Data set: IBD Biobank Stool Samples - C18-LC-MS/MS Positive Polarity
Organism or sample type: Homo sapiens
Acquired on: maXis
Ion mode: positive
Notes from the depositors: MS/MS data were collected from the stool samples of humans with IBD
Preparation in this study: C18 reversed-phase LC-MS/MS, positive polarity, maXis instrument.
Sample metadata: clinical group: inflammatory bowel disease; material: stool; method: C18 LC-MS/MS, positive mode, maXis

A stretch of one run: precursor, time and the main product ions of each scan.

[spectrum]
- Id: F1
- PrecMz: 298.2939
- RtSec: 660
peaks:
101.964/8
102.087/16
109.093/8
110.043/8
119.035/8
119.092/8
119.944/8
121.942/10
122.951/11
130.114/14
137.099/9
142.068/14
143.074/8
146.141/8
153.119/9
158.953/8
169.094/8
173.119/9
184.877/8
186.875/8
194.896/8
197.866/8
201.145/10
204.869/8
214.202/8
217.875/8
235.234/9
255.178/9
257.236/8
261.199/8
265.719/9
268.988/12
270.925/8
281.172/8
282.123/9
298.293/100

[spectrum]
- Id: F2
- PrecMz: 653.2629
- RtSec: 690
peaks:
99.022/18
147.109/16
169.050/10
175.004/11
177.120/17
196.992/12
230.044/11
273.027/27
295.105/12
311.078/13
313.069/11
324.195/11
325.166/11
327.227/14
329.091/45
348.893/12
353.997/21
367.138/10
409.049/47
409.958/12
427.147/17
428.998/12
509.958/13
541.138/35
542.145/21
594.771/11
595.263/11
595.872/13
597.199/100
598.202/31
599.206/17
599.279/12
600.202/12
636.029/11
650.404/14
653.266/51

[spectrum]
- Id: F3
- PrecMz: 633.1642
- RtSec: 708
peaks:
149.075/9
158.964/9
210.117/7
223.071/13
225.059/8
226.052/7
228.043/9
258.161/8
283.058/7
284.814/7
285.052/9
286.023/10
287.017/7
288.022/7
290.210/8
295.172/7
299.070/9
301.072/10
334.206/7
339.123/7
343.235/7
351.261/9
355.075/22
357.077/13
357.237/7
358.071/12
361.025/12
361.054/9
363.236/7
371.118/8
372.111/9
379.171/8
446.139/7
511.377/8
631.462/13
633.163/100

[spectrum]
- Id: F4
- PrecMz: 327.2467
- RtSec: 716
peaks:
64.013/10
81.908/11
95.090/16
98.965/13
108.091/12
124.096/10
147.108/12
153.133/14
153.150/12
159.101/11
165.125/13
182.127/11
184.085/13
186.230/12
189.188/12
191.115/11
194.887/10
203.117/11
215.899/12
216.912/11
222.993/14
224.876/11
233.082/10
234.909/13
243.930/11
251.949/11
255.925/11
263.214/10
280.917/10
281.788/11
284.315/19
285.293/17
288.221/10
297.278/10
325.220/13
327.247/100

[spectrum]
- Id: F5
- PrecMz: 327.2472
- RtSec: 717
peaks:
93.077/12
95.088/10
95.949/12
97.105/9
110.109/9
116.976/9
122.109/9
130.134/12
140.075/10
157.911/10
159.009/10
159.127/9
186.022/9
205.910/10
207.135/13
211.897/10
215.905/13
217.897/12
218.899/9
220.881/17
227.112/10
230.869/9
235.912/10
238.890/9
240.892/16
243.895/19
253.170/12
253.211/9
256.155/11
257.279/9
282.159/9
284.308/18
285.295/10
310.225/10
317.104/11
327.247/100

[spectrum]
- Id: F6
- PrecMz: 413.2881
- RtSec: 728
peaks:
95.086/10
128.970/8
133.939/10
142.017/12
149.038/7
149.106/8
155.078/10
171.011/15
173.110/8
174.142/9
189.025/24
190.028/9
192.903/8
197.999/8
207.129/9
231.104/10
253.191/8
276.999/9
282.335/10
297.120/8
300.170/8
301.159/100
302.085/9
302.159/20
306.134/8
313.186/9
319.170/9
350.189/7
354.349/9
371.221/9
371.311/10
373.217/10
380.957/10
411.326/25
411.377/9
413.286/77

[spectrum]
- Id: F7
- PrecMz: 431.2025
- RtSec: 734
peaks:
91.063/11
124.995/8
126.082/12
132.110/11
134.101/10
135.090/9
135.976/8
147.036/8
151.084/12
153.068/8
164.950/13
166.098/8
175.122/8
177.996/8
184.899/8
195.997/15
200.129/14
215.241/10
244.186/8
247.028/9
247.162/10
249.863/8
252.898/8
273.032/9
275.052/8
323.812/8
326.820/9
330.840/9
362.855/11
372.134/10
384.857/11
391.322/10
413.289/11
429.233/9
429.347/9
431.205/100

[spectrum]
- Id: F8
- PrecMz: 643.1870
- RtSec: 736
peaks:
107.022/2
109.008/2
139.032/2
158.932/1
163.878/2
165.071/2
177.083/1
184.863/1
207.078/1
243.136/2
255.126/1
262.277/1
271.109/1
271.162/1
277.065/1
280.063/1
291.061/2
297.779/1
317.771/2
323.161/1
327.172/2
373.171/1
384.035/1
416.813/2
436.652/1
451.094/1
475.023/1
479.787/2
511.749/1
567.171/1
584.263/1
614.385/2
624.944/2
634.771/2
641.288/1
643.188/100

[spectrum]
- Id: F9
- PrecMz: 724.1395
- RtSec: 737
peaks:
101.055/11
184.047/5
265.066/4
313.218/6
415.036/5
627.064/4
667.085/12
669.089/5
683.121/100
683.264/6
684.125/32
684.234/4
685.118/42
686.120/17

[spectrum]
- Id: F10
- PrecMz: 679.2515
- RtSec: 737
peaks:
108.065/9
121.080/13
151.026/8
155.059/8
184.040/9
215.109/19
223.013/39
232.095/11
271.159/31
279.069/42
279.110/10
280.075/16
297.075/15
321.192/9
335.123/42
338.136/10
396.987/13
403.869/10
433.074/9
435.104/9
453.049/53
454.052/14
508.902/10
509.101/100
509.176/10
510.103/31
513.757/9
557.034/10
565.158/70
565.226/16
566.154/17
621.208/75
622.215/20
643.186/39
645.265/9
677.353/10

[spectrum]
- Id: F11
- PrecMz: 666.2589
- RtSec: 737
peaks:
129.051/7
160.057/10
215.104/12
216.112/8
223.016/16
231.039/7
243.134/8
254.989/7
271.162/22
272.166/7
279.069/38
279.153/10
280.078/19
284.767/8
286.760/7
295.007/8
297.076/10
305.237/8
306.144/8
335.120/22
336.119/9
348.241/7
433.078/19
448.910/7
453.050/22
509.101/33
510.102/33
565.159/15
565.302/8
566.156/11
579.851/7
621.208/100
621.431/7
622.210/32
622.312/7
663.317/7

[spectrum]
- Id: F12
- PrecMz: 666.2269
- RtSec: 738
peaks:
107.948/8
130.973/7
136.060/7
181.155/7
202.996/7
206.094/7
215.095/17
223.009/22
230.077/6
241.151/8
271.147/21
279.057/43
280.058/21
295.048/8
297.060/7
335.103/8
337.121/7
396.975/11
415.079/7
433.067/18
434.071/10
453.027/17
454.036/10
460.011/8
461.910/7
509.078/57
510.083/27
511.085/8
565.126/18
566.129/15
620.658/7
621.179/100
622.179/50
622.284/8
623.183/17
666.227/8

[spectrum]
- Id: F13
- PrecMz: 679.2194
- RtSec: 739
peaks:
113.938/9
159.045/15
160.049/9
184.037/10
213.121/13
215.098/20
216.105/9
223.004/57
223.038/11
241.011/22
242.060/10
271.150/26
279.057/32
297.057/10
335.105/27
336.109/18
349.892/11
393.220/12
395.695/10
453.025/32
454.030/12
482.284/12
508.564/12
508.997/10
509.077/100
509.137/12
510.076/26
511.080/9
565.123/50
565.206/14
566.133/31
621.175/69
622.181/25
643.153/65
665.280/10
677.320/10

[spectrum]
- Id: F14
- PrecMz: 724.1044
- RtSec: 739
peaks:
101.049/18
102.045/4
205.176/4
243.125/4
317.154/4
332.187/6
340.168/4
393.240/4
422.122/4
496.964/5
525.785/4
638.135/5
667.054/16
669.065/6
683.088/100
684.089/47
684.222/6
685.086/41
685.366/5
686.089/24
687.080/7

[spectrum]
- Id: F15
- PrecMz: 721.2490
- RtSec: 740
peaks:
98.968/7
99.075/14
101.053/27
109.086/6
157.064/6
184.040/8
184.856/9
185.043/6
188.067/6
198.969/6
244.121/7
308.243/10
309.164/6
313.156/6
313.221/7
313.298/6
327.194/6
328.179/5
358.986/6
380.131/6
413.194/6
433.195/6
445.477/6
464.118/6
549.559/8
582.016/6
652.119/6
667.083/10
677.114/5
682.794/5
683.115/100
683.205/6
684.118/11
685.118/10
719.005/6
719.357/6

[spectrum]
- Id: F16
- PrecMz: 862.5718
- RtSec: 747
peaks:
108.081/5
168.025/5
200.012/5
212.193/5
219.886/6
247.225/7
249.990/5
251.113/5
252.251/13
253.255/6
256.252/5
260.151/5
264.252/100
265.254/21
266.254/7
282.263/12
283.266/8
284.791/8
291.026/4
457.257/6
490.467/9
495.590/4
502.468/25
503.475/6
520.476/70
520.558/5
521.477/28
522.485/14
556.331/5
570.362/4
661.974/6
818.030/4
842.509/5
844.565/8
845.586/4
846.581/4

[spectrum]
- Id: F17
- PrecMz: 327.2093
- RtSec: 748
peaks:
98.977/8
103.069/9
107.083/15
111.965/10
116.994/8
122.104/9
135.106/9
143.071/9
147.004/9
159.126/8
186.210/17
194.851/11
196.971/8
210.817/8
211.872/9
212.869/15
215.880/9
220.852/9
225.116/10
228.880/8
230.854/10
230.870/11
233.888/14
235.883/8
239.041/8
243.885/9
250.062/8
251.892/9
256.256/10
261.195/8
261.881/8
263.148/8
263.874/11
271.179/8
286.284/8
327.211/100

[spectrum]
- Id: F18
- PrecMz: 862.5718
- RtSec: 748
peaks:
135.114/4
145.039/4
181.940/5
209.898/4
211.188/4
247.229/4
252.254/16
264.252/100
264.291/5
264.312/4
265.253/14
266.264/6
282.260/22
283.262/7
284.798/4
298.269/5
435.190/4
502.470/13
503.461/5
504.485/6
505.471/7
511.203/4
520.478/41
520.721/5
521.483/22
522.490/7
609.992/4
682.517/5
844.554/13
845.571/9
846.558/4

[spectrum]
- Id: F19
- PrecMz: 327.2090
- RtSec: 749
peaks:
96.070/7
98.056/8
109.093/12
115.959/7
116.101/7
116.960/7
118.957/9
124.087/7
125.084/7
139.971/7
152.052/8
153.118/7
165.103/9
179.133/8
184.158/7
184.196/7
187.214/7
188.824/7
192.861/13
202.070/7
210.872/11
219.158/9
228.877/10
229.891/8
230.878/7
233.885/17
235.879/7
238.859/9
256.247/7
261.879/11
282.135/8
284.274/15
294.846/8
303.880/8
325.189/11
327.207/100

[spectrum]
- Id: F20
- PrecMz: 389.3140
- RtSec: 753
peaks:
78.982/9
99.978/9
105.064/15
109.089/8
110.946/8
121.025/11
125.084/9
138.119/10
149.013/100
150.015/22
161.122/8
163.958/10
164.105/8
167.026/8
197.115/8
205.112/8
221.157/8
226.046/9
231.119/10
233.880/10
247.919/9
258.911/12
260.150/12
284.795/10
289.226/9
301.134/9
308.079/8
317.125/9
327.211/9
343.204/8
345.183/8
351.182/8
387.210/15
387.242/15
387.305/16
389.315/40

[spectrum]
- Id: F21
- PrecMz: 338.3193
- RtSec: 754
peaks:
97.064/15
105.064/14
109.093/17
120.833/12
130.992/18
134.102/13
136.045/13
147.105/11
148.999/11
153.081/18
154.983/12
165.006/16
167.132/14
177.079/16
177.148/14
189.103/11
190.151/14
195.100/13
199.065/13
210.055/12
215.185/13
232.196/11
239.178/12
254.123/14
255.176/13
278.056/16
278.232/15
281.220/11
284.275/14
285.285/14
291.156/18
298.155/13
301.190/13
303.210/13
324.914/15
338.319/100

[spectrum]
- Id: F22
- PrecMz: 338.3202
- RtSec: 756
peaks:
95.079/10
97.064/11
97.098/8
100.106/8
107.058/7
109.093/9
114.095/9
128.879/10
135.101/9
147.105/8
149.118/9
154.120/8
156.136/8
159.103/8
165.157/8
176.047/7
177.119/7
188.142/12
195.103/8
198.138/7
231.873/9
235.095/7
236.077/7
240.206/7
250.166/7
261.069/8
266.259/7
275.220/8
281.224/7
284.274/19
293.158/7
296.132/8
303.216/8
313.082/8
336.262/7
338.319/100

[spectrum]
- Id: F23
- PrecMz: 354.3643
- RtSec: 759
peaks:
102.088/5
109.100/5
111.110/4
116.101/5
139.107/4
140.089/5
143.079/5
148.065/4
150.140/5
158.148/4
159.074/4
166.874/4
170.148/5
174.089/4
183.045/5
184.195/4
186.187/5
205.098/4
211.145/5
213.108/4
216.189/5
219.172/4
237.013/4
242.906/4
263.271/4
269.143/5
272.874/4
282.269/4
284.287/54
285.290/8
289.211/5
293.141/4
294.993/5
301.209/4
348.683/4
354.363/100

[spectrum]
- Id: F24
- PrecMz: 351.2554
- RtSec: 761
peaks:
109.108/28
111.927/25
113.057/26
114.093/26
134.069/27
135.119/26
136.072/23
145.093/26
149.133/40
151.095/27
169.039/22
172.183/34
182.993/27
194.874/23
200.889/32
204.861/31
217.168/22
233.276/24
235.199/23
239.243/26
256.261/27
257.067/26
271.154/26
284.299/100
284.351/33
287.250/30
291.169/37
303.145/28
307.162/26
308.041/26
309.203/33
310.159/22
310.225/23
315.302/23
321.224/28
349.350/25

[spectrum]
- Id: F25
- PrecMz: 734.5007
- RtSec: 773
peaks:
144.908/17
173.106/12
184.046/14
186.123/13
190.090/15
233.190/14
244.824/14
251.146/12
285.799/14
312.158/13
320.981/13
325.104/12
339.283/12
349.074/16
362.292/14
374.192/20
382.206/14
404.241/15
416.283/12
429.146/12
436.248/15
441.302/16
450.233/13
454.272/62
454.342/15
455.275/24
467.189/15
491.316/12
504.971/12
545.838/12
549.979/13
654.454/12
671.368/13
687.497/15
716.642/18
734.497/100

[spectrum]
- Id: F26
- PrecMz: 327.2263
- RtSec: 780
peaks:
115.963/8
116.983/4
133.104/5
137.982/4
147.084/4
165.125/4
174.149/4
186.220/4
192.870/6
194.873/8
202.875/5
204.859/6
211.181/5
215.888/11
216.891/5
217.884/5
218.884/4
219.897/4
220.863/10
225.146/4
235.892/6
238.873/9
240.870/4
244.888/5
245.876/4
246.898/4
256.262/4
256.892/4
261.894/6
263.892/4
265.110/4
284.291/4
285.271/7
325.204/14
325.249/5
327.226/100

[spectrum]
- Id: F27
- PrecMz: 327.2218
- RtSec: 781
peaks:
93.068/4
98.964/4
115.966/9
116.965/5
158.961/5
161.109/4
185.876/4
186.184/4
190.096/6
192.873/8
194.868/5
198.211/6
204.859/6
215.101/5
215.882/11
216.886/5
217.878/7
218.873/4
220.862/20
222.775/5
230.865/5
233.893/16
235.890/7
236.894/5
238.879/6
242.146/4
243.879/6
244.878/7
251.907/5
256.258/8
261.882/5
263.887/8
284.315/5
287.083/5
325.208/11
327.222/100

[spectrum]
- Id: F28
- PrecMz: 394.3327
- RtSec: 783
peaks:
106.058/1
134.091/17
135.095/1
322.241/5
323.248/5
394.333/100

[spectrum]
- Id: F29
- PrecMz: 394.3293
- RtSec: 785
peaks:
134.090/15
135.093/2
251.154/1
322.238/6
323.243/5
324.248/1
394.329/100

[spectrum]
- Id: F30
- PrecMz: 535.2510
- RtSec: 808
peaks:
145.067/11
186.860/12
205.998/11
249.783/10
260.822/9
264.323/12
273.754/26
275.764/12
280.821/11
289.757/10
302.180/9
307.768/13
308.766/11
316.750/19
318.749/44
323.771/9
336.757/32
336.787/14
337.124/10
337.755/15
338.765/10
362.764/14
363.738/23
381.748/52
397.740/10
406.734/10
408.728/20
413.669/10
426.738/13
426.806/10
427.739/11
469.731/10
471.742/16
487.265/10
533.260/11
535.250/100
